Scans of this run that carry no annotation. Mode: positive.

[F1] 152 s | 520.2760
mz[187.1076]=999
mz[301.1392]=236
mz[201.1232]=165
mz[221.0920]=68
mz[283.1286]=62
mz[302.1426]=59
mz[188.1110]=48
mz[215.1025]=36

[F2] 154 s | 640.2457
mz[640.2494]=999
mz[523.2084]=173
mz[622.2404]=72
mz[554.1653]=37
mz[595.3018]=36
mz[471.1765]=34
mz[605.2119]=34
mz[540.2325]=30
mz[524.2108]=28
mz[577.2176]=28
mz[454.1486]=22
mz[594.2454]=19
mz[201.1232]=19
mz[621.2649]=18
mz[623.2365]=18
mz[593.3136]=18
mz[166.0863]=17
mz[341.1035]=16
mz[596.2644]=16
mz[553.1822]=15
mz[355.1196]=14
mz[506.1801]=14

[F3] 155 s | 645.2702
mz[645.2723]=999
mz[303.1371]=119
mz[347.1270]=96
mz[348.1303]=11
mz[304.1405]=10
mz[201.0692]=7
mz[184.0967]=7
mz[313.1874]=6
mz[159.0587]=6
mz[147.0763]=5
mz[261.1272]=5
mz[201.1232]=5

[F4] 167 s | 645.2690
mz[645.2721]=999
mz[227.1389]=506
mz[201.1232]=99
mz[419.2498]=96
mz[219.1339]=75
mz[185.1284]=39
mz[228.1424]=28
mz[301.1393]=25
mz[128.1069]=24
mz[345.2495]=23

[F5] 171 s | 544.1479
mz[429.1000]=999
mz[411.0894]=588
mz[445.0948]=447
mz[385.1101]=290
mz[245.1130]=280
mz[364.0971]=225
mz[427.0843]=216
mz[393.0788]=173
mz[430.1031]=162
mz[373.0373]=148
mz[292.0397]=142
mz[401.1053]=140
mz[357.0423]=123
mz[363.0894]=109
mz[401.0323]=95
mz[409.0736]=94
mz[346.0866]=92
mz[455.0790]=83
mz[412.0930]=75
mz[369.0788]=74
mz[345.0786]=73
mz[446.0982]=63

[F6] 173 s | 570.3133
mz[166.0862]=999
mz[187.1076]=358
mz[301.1392]=278
mz[287.1236]=260
mz[283.1287]=218
mz[269.1130]=201
mz[201.1232]=200
mz[184.0967]=105
mz[387.2236]=95
mz[487.2395]=58
mz[167.0895]=53
mz[219.1338]=41
mz[469.2287]=30

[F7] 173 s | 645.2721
mz[645.2721]=999
mz[227.1389]=118
mz[201.1231]=55
mz[401.2394]=40
mz[419.2496]=27
mz[601.3548]=27
mz[219.1337]=20
mz[301.1394]=14
mz[185.1284]=10
mz[347.1635]=9
mz[128.1069]=8
mz[166.0861]=8
mz[283.1290]=8
mz[625.3115]=7
mz[259.0923]=7
mz[129.1021]=5
mz[165.1024]=5

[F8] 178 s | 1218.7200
mz[601.3552]=999
mz[401.2392]=556
mz[201.1231]=231
mz[602.3582]=103
mz[166.0862]=53
mz[301.1391]=44
mz[283.1285]=43
mz[183.1127]=35
mz[402.2424]=30

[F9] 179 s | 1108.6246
mz[601.3552]=999
mz[401.2392]=716
mz[201.1231]=364
mz[602.3582]=134
mz[166.0861]=74
mz[402.2424]=67
mz[283.1285]=64
mz[301.1391]=54
mz[183.1126]=51

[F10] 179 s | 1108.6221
mz[601.3551]=999
mz[401.2391]=735
mz[201.1231]=350
mz[602.3580]=135
mz[283.1285]=67
mz[166.0861]=64
mz[301.1391]=58
mz[183.1126]=56
mz[402.2423]=50

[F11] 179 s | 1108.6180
mz[601.3552]=999
mz[401.2392]=685
mz[201.1231]=343
mz[602.3586]=126
mz[166.0861]=70
mz[283.1286]=64
mz[402.2427]=60
mz[301.1392]=59
mz[183.1126]=52

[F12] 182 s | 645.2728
mz[645.2720]=999
mz[305.1381]=445
mz[323.1487]=150
mz[401.2393]=58
mz[201.1231]=56
mz[306.1413]=50
mz[601.3557]=49
mz[245.1169]=27
mz[347.1633]=26
mz[625.3149]=26
mz[263.1273]=26
mz[287.1272]=23
mz[227.1391]=21
mz[324.1522]=16

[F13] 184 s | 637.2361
mz[537.2240]=999
mz[619.2295]=351
mz[637.2398]=217
mz[554.1661]=213
mz[331.1173]=195
mz[591.2345]=187
mz[538.2273]=174
mz[371.1098]=87
mz[524.2695]=77
mz[620.2333]=56
mz[289.1757]=51
mz[520.1971]=46
mz[160.1331]=42
mz[420.1201]=40
mz[166.0860]=39
mz[555.1682]=38
mz[355.1192]=37
mz[200.1393]=36
mz[332.1211]=34
mz[289.1154]=32
mz[129.1021]=32
mz[454.1496]=32

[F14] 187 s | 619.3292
mz[201.0868]=999
mz[201.1230]=200
mz[219.1338]=120
mz[419.2497]=96
mz[301.1391]=53
mz[202.0902]=44
mz[401.2029]=37
mz[283.1286]=30

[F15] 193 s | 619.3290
mz[215.1025]=999
mz[201.1231]=368
mz[201.0867]=255
mz[263.1388]=238
mz[187.1076]=188
mz[219.1338]=157
mz[405.2342]=128
mz[419.2497]=89
mz[301.1392]=76
mz[401.2400]=65
mz[216.1061]=64
mz[401.2029]=55
mz[166.0860]=48
mz[205.1181]=46
mz[100.0393]=46
mz[229.1181]=34
mz[112.0392]=34

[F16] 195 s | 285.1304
mz[285.1307]=999
mz[199.0575]=613
mz[130.0650]=239
mz[267.1129]=49
mz[239.1066]=38
mz[267.1010]=33
mz[200.0611]=28
mz[153.0521]=27
mz[243.0880]=22

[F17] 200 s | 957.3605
mz[298.1436]=999
mz[316.1542]=230
mz[239.1065]=135
mz[281.1171]=78
mz[299.1472]=73
mz[299.1278]=71
mz[244.0968]=49
mz[253.1220]=31

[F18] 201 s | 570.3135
mz[166.0862]=999
mz[187.1076]=209
mz[287.1235]=155
mz[301.1393]=123
mz[269.1130]=104
mz[283.1287]=95
mz[201.1232]=88
mz[167.0895]=54
mz[387.2235]=45

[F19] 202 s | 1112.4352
mz[215.1026]=999
mz[419.2498]=258
mz[332.1608]=150
mz[216.1063]=124
mz[201.1233]=116
mz[415.2189]=112
mz[169.0971]=110
mz[219.1338]=99
mz[908.3239]=55
mz[301.1391]=52
mz[417.2494]=39
mz[420.2528]=38
mz[136.0756]=33
mz[807.3309]=32

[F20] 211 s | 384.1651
mz[227.0701]=999
mz[245.0807]=975
mz[199.0752]=161
mz[246.0840]=97
mz[185.0596]=94
mz[228.0734]=93
mz[263.0912]=64

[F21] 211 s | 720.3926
mz[301.1393]=999
mz[283.1287]=981
mz[166.0862]=596
mz[201.1232]=569
mz[245.0808]=229
mz[401.2392]=208
mz[501.2552]=197
mz[219.1340]=138
mz[371.1101]=124
mz[302.1509]=98
mz[419.2499]=91
mz[284.1319]=90
mz[483.2453]=80
mz[227.0702]=61
mz[183.1126]=60
mz[402.1663]=55
mz[165.1022]=48
mz[372.1136]=46
mz[298.1431]=42
mz[184.0966]=37
mz[419.1929]=34
mz[402.2425]=31

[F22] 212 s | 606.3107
mz[606.3107]=999
mz[506.2945]=322
mz[406.1947]=154
mz[423.2210]=106
mz[306.1785]=65
mz[323.2050]=56
mz[523.2369]=53
mz[507.2974]=43
mz[206.0786]=39
mz[223.1051]=26
mz[106.0626]=21
mz[133.0858]=18
mz[407.1979]=18
mz[441.2316]=14
mz[424.2253]=12
mz[323.1213]=12
mz[123.0892]=12
mz[388.1835]=11
mz[524.2393]=10

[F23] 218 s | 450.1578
mz[287.1276]=999
mz[229.0859]=470
mz[227.1065]=393
mz[450.1576]=339
mz[288.1311]=124
mz[298.1435]=91
mz[271.0963]=70
mz[321.1159]=67
mz[331.1177]=57
mz[414.1004]=55
mz[230.0894]=50
mz[269.1171]=39
mz[228.1099]=32
mz[120.0807]=32
mz[201.0908]=32

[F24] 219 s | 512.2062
mz[314.1384]=999
mz[297.1119]=212
mz[255.1014]=207
mz[269.1170]=186
mz[315.1416]=122
mz[332.1490]=99

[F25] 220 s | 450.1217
mz[229.0858]=999
mz[271.0963]=139
mz[287.1276]=108
mz[414.1003]=95
mz[230.0891]=82
mz[227.1066]=60
mz[201.0907]=55
mz[432.1107]=50

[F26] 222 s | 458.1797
mz[116.0705]=999
mz[229.1545]=580
mz[325.1068]=513
mz[229.0858]=130
mz[245.0806]=68
mz[326.1102]=52
mz[313.1069]=40

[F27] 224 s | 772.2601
mz[313.1069]=999
mz[426.1544]=488
mz[229.0858]=229
mz[408.1439]=229
mz[314.1103]=103
mz[271.0962]=79
mz[427.1577]=66

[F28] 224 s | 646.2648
mz[329.1017]=999
mz[285.0755]=913
mz[245.0806]=672
mz[646.2744]=407
mz[287.0912]=404
mz[243.0651]=249
mz[311.0911]=169
mz[201.0544]=167
mz[267.0650]=164
mz[330.1051]=105
mz[301.1431]=82
mz[286.0789]=67
mz[229.0858]=56
mz[629.2799]=53
mz[318.1692]=52
mz[223.1116]=52
mz[283.1326]=49
mz[327.1198]=46
mz[228.1016]=43
mz[246.0841]=43
mz[328.1237]=42
mz[241.0858]=40

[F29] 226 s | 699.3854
mz[282.1487]=999
mz[300.1592]=864
mz[223.1117]=569
mz[228.1018]=465
mz[265.1222]=458
mz[351.0837]=312
mz[283.1328]=293
mz[318.1698]=259
mz[211.0752]=255
mz[227.0701]=176
mz[301.1626]=130
mz[283.1520]=125
mz[195.0804]=117
mz[237.1272]=99
mz[213.1272]=91
mz[224.1149]=63
mz[349.0681]=58
mz[229.1051]=57
mz[266.1254]=55
mz[314.1384]=50
mz[319.1729]=41
mz[240.1017]=39

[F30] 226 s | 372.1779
mz[203.1063]=999
mz[331.1172]=191
mz[313.1067]=183
mz[111.0076]=180
mz[295.0961]=158
mz[243.0650]=110
mz[204.1097]=86
mz[243.1012]=71
mz[340.1516]=59
mz[269.1169]=48
mz[227.1064]=41
mz[245.0442]=41
mz[177.0544]=40

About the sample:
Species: Streptomyces sp.
Mass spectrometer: Q Exactive
Preparation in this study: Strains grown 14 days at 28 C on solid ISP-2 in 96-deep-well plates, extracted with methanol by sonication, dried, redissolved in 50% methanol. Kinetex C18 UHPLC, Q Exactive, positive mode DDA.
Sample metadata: material: culture extract; medium: ISP-2 agar; method: C18 reversed phase, positive mode DDA, Q Exactive; time: 14 days; extract: methanol
Project: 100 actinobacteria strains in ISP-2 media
